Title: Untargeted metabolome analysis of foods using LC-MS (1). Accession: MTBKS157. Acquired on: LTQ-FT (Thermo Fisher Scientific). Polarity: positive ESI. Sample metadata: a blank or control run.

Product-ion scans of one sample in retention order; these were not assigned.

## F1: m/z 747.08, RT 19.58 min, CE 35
460.63 100

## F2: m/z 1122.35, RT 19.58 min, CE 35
878.17 100
990.20 100
1122.02 95
746.19 54
991.17 46
666.06 37
778.38 33
889.96 32
891.21 26
765.94 22
859.34 19
790.22 12

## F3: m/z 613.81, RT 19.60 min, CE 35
549.78 100
567.16 69

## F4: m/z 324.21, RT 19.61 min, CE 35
269.19 100
267.95 12
309.16 6
307.40 5

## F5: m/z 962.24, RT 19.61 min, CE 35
309.39 100

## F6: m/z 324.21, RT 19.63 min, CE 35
269.20 100
268.19 14
254.04 4

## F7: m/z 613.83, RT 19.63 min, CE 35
545.09 100

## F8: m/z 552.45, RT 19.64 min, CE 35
535.09 100
506.60 73
507.43 71
212.13 67
496.93 59

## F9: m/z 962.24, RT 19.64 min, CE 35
588.39 100
401.88 36
822.61 28
942.14 23
389.73 20

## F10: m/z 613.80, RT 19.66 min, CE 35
613.76 100

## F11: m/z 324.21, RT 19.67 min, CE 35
269.17 100
268.22 24
212.51 7

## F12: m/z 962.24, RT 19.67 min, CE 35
745.34 100
